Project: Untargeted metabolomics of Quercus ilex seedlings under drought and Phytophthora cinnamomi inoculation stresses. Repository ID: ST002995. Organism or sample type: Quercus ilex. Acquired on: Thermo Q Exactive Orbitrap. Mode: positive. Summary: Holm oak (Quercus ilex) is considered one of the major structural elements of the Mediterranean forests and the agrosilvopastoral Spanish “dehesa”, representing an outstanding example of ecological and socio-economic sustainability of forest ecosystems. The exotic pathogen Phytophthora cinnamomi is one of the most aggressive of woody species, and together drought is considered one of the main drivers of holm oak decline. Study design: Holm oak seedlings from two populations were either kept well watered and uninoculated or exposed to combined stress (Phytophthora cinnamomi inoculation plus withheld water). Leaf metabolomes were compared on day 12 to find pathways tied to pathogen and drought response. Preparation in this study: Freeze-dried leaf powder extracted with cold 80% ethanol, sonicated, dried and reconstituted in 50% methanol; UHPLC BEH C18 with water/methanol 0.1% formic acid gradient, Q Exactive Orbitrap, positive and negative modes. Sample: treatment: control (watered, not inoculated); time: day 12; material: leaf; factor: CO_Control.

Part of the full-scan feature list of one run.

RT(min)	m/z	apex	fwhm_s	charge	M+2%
5.95	129.0543	2.9e6	46	-	-
5.95	531.2402	2.1e6	3	1	-
5.95	451.1566	3.6e6	4	1	-
5.95	287.0909	2.7e6	3	1	-
5.95	395.2035	2.0e6	3	1	-
5.96	107.0853	4.2e6	4	1	-
5.96	647.2299	1.3e6	3	1	-
5.96	595.2137	6.6e6	3	1	6
5.96	347.1483	5.8e6	3	1	-
5.96	345.1326	5.5e6	3	1	-
5.96	375.1431	5.0e6	3	1	-
5.96	485.1408	1.3e6	2	1	-
5.97	135.0801	4.7e6	4	1	-
5.97	147.0437	3.6e6	4	1	-
5.97	211.1688	2.1e6	3	-	-
5.97	173.1321	2.1e6	3	-	-
5.97	455.1580	1.6e6	3	-	-
5.97	309.0963	1.6e6	4	-	-
5.97	657.2506	1.5e6	3	1	-
5.97	205.0799	1.4e6	3	2	-
5.97	175.1477	1.4e6	3	-	-
5.97	416.2634	8.1e6	3	1	-
5.97	251.1612	7.9e6	3	1	-
5.97	149.1322	5.6e6	3	1	-
5.97	763.3863	5.6e6	2	1	11
5.97	507.1125	2.7e6	3	1	-
5.97	163.1477	2.2e6	3	-	-
5.97	377.1588	1.9e6	3	1	-
5.97	409.1614	1.4e6	3	-	-
5.97	424.1168	1.3e6	3	-	-
5.98	121.1009	4.1e6	5	-	-
5.98	337.2091	1.6e6	3	-	-
5.99	452.2481	2.5e6	7	1	-
5.99	303.0494	2.2e6	3	1	-
5.99	899.4019	2.0e6	2	1	-
5.99	385.1627	1.8e6	3	1	-
5.99	403.1568	1.6e6	3	-	-
5.99	476.2116	1.6e6	3	-	-
5.99	524.2481	1.2e7	3	1	7
5.99	481.1672	6.8e6	3	1	-
5.99	345.1690	3.1e6	5	1	-
5.99	221.1168	2.6e6	3	-	-
6.00	477.2110	1.1e7	3	1	5
6.00	627.2401	6.6e6	4	1	7
6.00	343.1534	2.6e6	3	1	15
6.00	249.1456	2.5e6	3	-	-
6.00	473.1621	2.3e6	3	1	-
6.00	168.1016	2.2e6	3	-	-
6.00	441.1899	2.2e6	3	1	-
6.00	193.0493	1.8e6	3	-	-
6.00	181.0856	1.5e6	3	-	-
6.00	171.1488	7.0e6	3	1	-
6.00	511.1777	4.2e6	3	1	-
6.00	287.0544	4.1e6	3	1	-
6.00	475.1778	1.9e6	3	1	-
6.01	471.0889	5.0e6	3	1	5
6.02	340.2589	3.4e6	3	2	-
6.02	615.1333	2.4e6	3	1	-
6.02	517.2245	1.1e7	3	1	5
6.02	211.0961	3.9e6	4	1	-
6.02	327.1585	2.7e6	3	1	-
6.02	167.0699	2.4e6	4	-	-
6.02	810.6050	2.1e6	3	1	-
6.02	607.2349	2.0e6	3	1	-
6.02	495.2425	2.0e6	4	1	-
6.02	512.2691	1.3e6	4	1	-
6.03	416.7970	9.4e6	3	2	-
6.03	561.1936	1.6e6	3	1	-
6.04	575.1724	2.3e6	3	1	-
6.04	399.2710	2.2e6	4	1	-
6.04	527.1359	1.5e6	3	1	-
6.04	585.1227	1.6e6	3	1	-
6.05	211.1689	4.2e6	3	1	-
6.05	289.1117	2.4e6	3	2	-
6.05	235.0961	1.7e6	3	-	-
6.05	371.1671	1.3e6	3	-	-
6.05	343.1722	1.3e6	3	-	-
6.06	539.2689	7.3e6	3	1	6
6.06	543.1828	5.7e6	3	1	-
6.06	556.2955	4.9e6	3	1	-
6.06	175.0750	4.6e6	3	1	-
6.06	433.2060	2.0e6	5	1	-
6.06	415.1953	1.8e6	4	1	-
6.06	543.2400	1.8e6	3	1	-
6.06	359.1482	1.6e6	5	1	-
6.06	397.1847	1.4e6	4	-	-
6.06	187.0751	1.4e6	3	-	-
6.07	225.1481	4.4e6	3	1	-
6.07	538.2275	3.5e6	3	-	-
6.07	427.1931	2.7e6	4	1	-
6.07	83.0853	1.4e6	86	-	-
6.07	461.1434	1.4e6	3	1	-
6.07	406.2428	1.4e6	3	-	-
6.07	411.1982	1.1e7	4	1	-
6.07	317.0649	5.4e6	3	1	-
6.07	361.1639	3.2e6	3	1	-
6.07	179.1427	1.4e6	4	-	-
6.08	501.0994	8.7e6	3	1	5
6.08	355.1721	4.4e6	3	1	-
6.08	347.0754	4.0e6	3	1	-
6.08	331.1534	8.0e6	3	1	-
6.08	579.2029	4.4e6	2	1	-
6.08	409.1462	3.0e6	3	1	-
6.09	531.1100	4.7e6	3	1	-
6.09	383.1458	2.9e6	3	1	-
6.09	325.1276	2.2e6	3	1	-
6.09	473.1984	1.8e6	3	1	-
6.09	134.9962	5.1e6	64	-	-
6.10	487.1932	1.3e6	3	1	-
6.10	579.2197	3.6e6	3	1	-
6.10	609.2305	2.0e6	4	1	-
6.10	539.2287	1.6e6	5	1	-
6.10	531.2401	1.6e6	4	1	-
6.11	249.1117	7.8e6	3	1	-
6.11	137.1322	2.5e6	3	1	-
6.11	509.2158	1.5e6	3	1	-
6.11	584.2688	1.4e6	2	1	-
6.11	589.2243	2.2e6	3	1	-
6.11	163.0386	1.4e6	6	-	-
6.12	595.2348	6.9e6	3	1	7
6.12	401.2865	2.2e6	4	1	-
6.12	461.1982	1.7e6	3	1	-
6.12	469.1847	1.3e6	3	1	-
6.12	345.1689	1.6e6	3	1	-
6.13	581.2347	1.1e7	3	1	8
6.13	209.1531	8.8e6	3	1	-
6.13	789.1858	3.3e6	3	1	14
6.13	191.1036	2.4e6	7	-	-
6.13	393.1874	1.2e7	3	1	-
6.13	371.2056	6.2e6	3	1	-
6.13	191.1426	3.3e6	4	1	-
6.13	575.2668	2.0e6	5	-	-
6.13	371.1480	1.7e6	3	-	-
6.14	255.0898	1.4e6	5	-	-
6.14	169.1218	8.9e6	3	1	-
6.14	237.1480	2.0e6	3	1	-
6.14	429.2090	1.4e6	5	-	-
6.15	301.0952	1.4e6	3	-	-
6.16	459.2194	2.1e6	7	-	-
6.16	208.0541	1.7e6	3	-	-
6.16	302.0805	1.4e6	3	-	-
6.16	185.1168	1.1e7	3	1	-
6.16	229.0805	7.4e6	3	1	-
6.16	202.1433	7.1e6	3	1	-
6.16	81.0696	6.7e6	3	1	-
6.16	95.0852	5.2e6	3	-	-
6.16	422.1375	4.3e6	3	1	-
6.16	119.0853	3.3e6	3	-	-
6.16	230.1745	3.3e6	3	-	-
6.16	591.2826	2.7e6	3	1	-
6.16	93.0696	2.7e6	4	-	-
6.16	413.2135	2.1e6	3	1	-
6.16	253.0914	2.0e6	3	-	-
6.16	107.0488	1.9e6	3	-	-
6.16	391.1956	1.7e6	3	1	-
6.16	413.1906	1.6e6	3	-	-
6.16	79.0538	1.4e6	3	-	-
6.16	131.0853	1.3e6	3	-	-
6.17	407.1732	6.9e6	3	1	-
6.17	109.0645	4.4e6	3	-	-
6.17	535.1774	3.7e6	3	1	-
6.17	223.0726	2.4e6	3	-	-
6.17	261.1454	2.3e6	3	-	-
6.17	241.0363	2.2e6	3	-	-
6.17	777.3076	2.1e6	5	1	-
6.17	199.1325	2.1e6	3	-	-
6.17	91.0538	1.7e6	3	-	-
6.17	453.1786	1.4e6	3	1	-
6.17	505.2243	7.0e6	3	1	-
6.17	221.1530	2.4e6	3	1	-
6.17	483.2424	2.3e6	3	1	-
6.17	367.1605	2.1e6	3	-	-
6.18	657.2502	5.2e6	3	1	11
6.18	219.1010	4.1e6	4	1	-
6.18	525.1567	3.1e6	3	1	-
6.18	317.0285	2.5e6	3	1	-
6.18	463.0859	2.4e6	3	1	-
6.18	587.2086	1.6e6	3	1	-
6.18	339.1407	7.7e6	3	1	-
6.18	545.2556	1.6e6	4	-	-
6.19	623.2299	1.4e6	3	1	-
6.19	447.1826	1.1e7	3	1	-
6.19	209.0804	5.9e6	5	-	-
6.19	487.2140	2.7e6	10	1	53
6.19	315.1584	2.5e6	3	1	-
6.20	311.1483	1.2e7	3	1	-
6.20	107.0852	1.1e7	7	1	-
6.20	560.2690	8.2e6	3	1	-
6.20	329.1588	7.2e6	3	1	-
6.20	181.0855	6.1e6	3	1	-
6.20	216.1226	5.4e6	3	1	-
6.20	477.2109	4.2e6	3	1	-
6.20	507.2211	3.0e6	3	1	-
6.20	345.0597	1.6e6	3	-	-
6.20	283.1534	1.5e6	3	-	-
6.20	289.0701	1.4e6	3	-	-
6.20	260.1851	1.4e6	3	-	-
6.20	265.1404	4.8e6	3	1	-
6.20	225.1480	4.4e6	5	1	-
6.20	213.1116	4.4e6	3	1	-
